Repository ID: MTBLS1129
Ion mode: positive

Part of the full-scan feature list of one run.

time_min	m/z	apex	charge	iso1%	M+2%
1.98	315.547	3.7e3	-	-	-
1.98	459.555	3.5e3	-	-	-
1.98	462.282	2.7e3	3	91	-
1.98	590.122	6.6e3	1	23	-
1.98	305.085	5.5e3	-	-	-
1.98	479.063	2.6e3	2	47	-
1.98	502.765	2.6e3	2	59	-
1.99	408.221	1.6e4	2	41	-
1.99	430.204	7.5e3	2	38	-
1.99	350.703	4.9e3	-	-	-
1.99	419.214	4.6e3	-	-	-
1.99	452.095	4.3e3	2	38	-
1.99	460.092	3.3e3	2	42	-
1.99	195.961	3.0e3	-	-	-
1.99	471.069	2.9e3	-	-	-
1.99	465.703	2.9e3	2	43	-
1.99	265.080	2.8e3	-	-	-
1.99	509.219	8.2e3	2	47	-
1.99	487.237	5.2e3	2	50	-
1.99	534.216	4.6e3	2	47	-
1.99	523.225	4.6e3	2	57	-
1.99	427.196	4.5e3	2	47	-
1.99	285.134	3.4e3	3	44	-
1.99	498.231	3.3e3	-	-	-
1.99	520.211	2.8e3	-	-	-
2.00	139.986	4.0e3	-	-	-
2.00	258.133	3.0e3	-	-	-
2.01	294.143	3.3e3	-	-	-
2.01	272.169	3.0e3	-	-	-
2.01	472.762	1.0e4	2	51	-
2.01	546.806	7.1e3	2	51	-
2.01	414.730	3.2e3	-	-	-
2.01	371.241	3.2e3	2	31	-
2.01	377.520	3.1e3	3	63	-
2.02	88.954	1.8e4	-	-	-
2.02	416.215	1.7e4	-	-	-
2.02	426.191	1.6e4	-	-	-
2.02	188.919	9.3e3	-	-	-
2.02	88.023	7.1e3	-	-	-
2.02	77.040	6.1e3	-	-	-
2.02	100.113	6.0e3	-	-	-
2.02	381.701	1.5e4	2	35	-
2.02	255.003	2.7e3	-	-	-
2.03	239.969	6.1e3	-	-	-
2.03	272.933	5.3e3	-	-	-
2.03	204.047	2.8e3	1	23	-
2.04	315.677	1.1e4	2	36	-
2.04	394.219	4.1e3	2	45	-
2.04	326.145	3.4e3	-	-	-
2.04	430.228	3.1e3	-	-	-
2.04	334.650	2.8e3	-	-	-
2.05	337.198	3.5e3	2	47	-
2.06	255.598	7.5e3	-	-	-
2.07	311.124	3.1e3	-	-	-
2.07	279.092	6.1e3	-	-	-
2.07	365.240	4.9e3	-	-	-
2.07	376.229	2.9e3	2	32	-
2.07	495.259	2.7e3	2	40	-
2.07	204.045	2.7e3	-	-	-
2.07	583.720	2.6e3	2	63	-
2.08	239.966	6.9e3	-	-	-
2.08	263.928	2.6e3	-	-	-
2.08	185.022	1.3e4	-	-	-
2.08	360.201	6.1e3	3	60	-
2.08	295.128	2.9e3	-	-	-
2.09	231.907	4.3e3	-	-	-
2.09	271.916	3.3e3	-	-	-
2.09	318.167	2.9e3	2	43	-
2.10	387.667	3.3e3	-	-	-
2.10	218.977	2.6e3	-	-	-
2.10	316.188	2.8e3	-	-	-
2.10	416.285	2.6e3	-	-	-
2.11	181.071	4.4e3	-	-	-
2.11	316.183	2.7e3	-	-	-
2.11	220.117	1.9e4	-	-	-
2.11	195.123	1.3e4	-	-	-
2.11	233.077	9.3e3	-	-	-
2.11	242.100	4.7e3	-	-	-
2.11	201.130	4.3e3	-	-	-
2.12	279.670	3.6e3	-	-	-
2.12	506.269	3.6e3	1	29	-
2.13	258.130	2.8e3	-	-	-
2.13	367.704	2.6e3	-	-	-
2.14	239.969	6.6e3	-	-	-
2.14	220.023	6.2e3	-	-	-
2.14	252.071	5.8e3	-	-	-
2.14	182.985	3.1e3	-	-	-
2.15	327.161	3.4e3	2	36	-
2.15	424.195	7.9e3	2	48	-
2.15	406.201	7.0e3	2	42	-
2.15	70.013	5.9e3	-	-	-
2.15	300.688	5.5e3	2	43	-
2.16	450.262	1.1e4	2	49	-
2.16	461.250	4.2e3	2	42	-
2.16	475.730	2.9e3	2	87	-
2.16	247.128	7.3e3	-	-	-
2.16	425.179	3.4e3	2	73	-
2.16	472.245	3.1e3	-	-	-
2.17	416.289	3.2e3	-	-	-
2.17	274.965	4.1e3	-	-	-
2.17	260.199	2.6e3	-	-	-
2.18	139.018	1.4e4	-	-	-
2.18	607.316	4.4e3	1	54	-
2.18	343.199	3.5e3	2	42	-
2.18	390.204	5.1e3	3	76	-
2.18	267.169	3.9e3	-	-	-
2.19	118.123	6.4e3	-	-	-
2.19	557.342	5.6e3	1	27	-
2.19	406.234	3.9e3	-	-	-
2.19	430.218	3.4e3	2	59	-
2.19	426.229	2.7e3	2	51	-
2.19	419.223	5.7e3	2	30	-
2.20	207.111	8.1e3	-	-	-
2.20	543.621	4.0e3	3	72	-
2.20	410.724	3.5e3	-	-	-
2.20	408.883	3.5e3	-	-	-
2.20	282.907	3.1e3	-	-	-
2.20	201.044	3.9e3	-	-	-
2.20	389.238	3.2e3	-	-	-
2.21	272.933	7.1e3	-	-	-
2.21	279.092	5.8e3	1	20	-
2.21	236.073	5.1e3	-	-	-
2.22	433.564	2.7e3	3	61	-
2.22	233.159	8.7e3	-	-	-
2.22	334.161	5.2e3	-	-	-
2.22	403.563	3.8e3	-	-	-
2.22	449.242	2.6e3	3	86	-
2.23	297.169	9.9e3	2	35	-
2.23	482.757	4.8e3	2	52	-
2.23	389.142	2.8e3	-	-	-
2.23	384.184	1.0e4	2	41	-
2.23	729.412	7.2e3	1	33	-
2.23	630.344	3.7e3	1	30	-
2.23	356.204	2.7e3	2	44	-
2.24	517.260	1.0e4	1	20	8
2.24	202.014	6.5e3	-	-	-
2.24	366.211	6.3e3	2	26	-
2.24	256.459	3.0e3	-	-	-
2.24	472.759	2.9e3	-	-	-
2.24	485.358	1.2e4	1	28	-
2.24	243.181	4.4e3	-	-	-
2.24	585.286	3.6e3	1	31	-
2.24	391.688	3.0e3	-	-	-
2.24	258.130	2.7e3	-	-	-
2.24	218.977	2.6e3	-	-	-
2.25	427.214	3.0e3	-	-	-
2.26	378.734	3.4e3	-	-	-
2.27	296.135	2.8e3	-	-	-
2.27	271.916	3.6e3	-	-	-
2.28	229.155	6.8e3	-	-	-
2.28	462.225	5.4e3	2	43	-
2.28	231.907	4.5e3	-	-	-
2.28	553.952	4.3e3	3	94	-
2.28	476.756	3.7e3	2	50	-
2.29	239.969	7.7e3	-	-	-
2.29	282.903	3.0e3	-	-	-
2.29	129.980	2.9e3	-	-	-
2.29	500.923	7.5e3	3	76	-
2.29	340.685	3.7e3	2	41	-
2.29	560.771	3.1e3	2	84	-
2.30	239.149	2.0e4	1	11	-
2.30	277.103	5.7e3	-	-	-
2.30	201.110	4.9e3	-	-	-
2.30	382.207	6.2e3	2	42	-
2.30	464.270	2.8e3	-	-	-
2.31	136.062	1.2e4	1	7	-
2.31	544.055	4.9e3	-	-	-
2.31	320.080	4.6e3	-	-	-
2.31	543.807	3.7e3	2	85	-
2.31	353.218	3.6e3	-	-	-
2.31	515.940	2.8e3	3	104	-
2.31	145.002	3.4e3	-	-	-
2.32	551.561	9.0e3	-	-	-
2.32	568.744	7.5e3	2	48	-
2.32	557.752	7.2e3	2	50	-
2.32	551.307	6.5e3	2	87	-
2.32	734.738	4.9e3	3	117	-
2.32	271.920	3.0e3	-	-	-
2.32	394.221	2.6e3	-	-	-
2.32	393.971	2.6e3	-	-	-
2.33	275.111	8.8e3	-	-	-
2.33	297.092	4.5e3	-	-	-
2.33	258.130	2.6e3	-	-	-
2.33	229.155	2.2e4	-	-	-
2.33	346.223	1.1e4	-	-	-
2.33	348.176	3.0e3	-	-	-
2.33	303.649	2.9e3	2	44	-
2.33	589.299	2.8e3	2	69	-
2.33	116.069	2.6e3	-	-	-
2.34	586.295	3.8e3	2	58	-
2.34	586.546	3.7e3	-	-	-
2.34	498.064	2.7e3	-	-	-
2.34	289.049	1.9e4	-	-	-
2.34	159.092	1.5e4	-	-	-
2.34	132.081	1.3e4	-	-	-
2.34	117.058	1.3e4	-	-	-
2.34	115.054	1.1e4	-	-	-
2.34	130.065	8.6e3	-	-	-
2.34	188.318	8.1e3	-	-	-
2.34	142.065	8.0e3	-	-	-
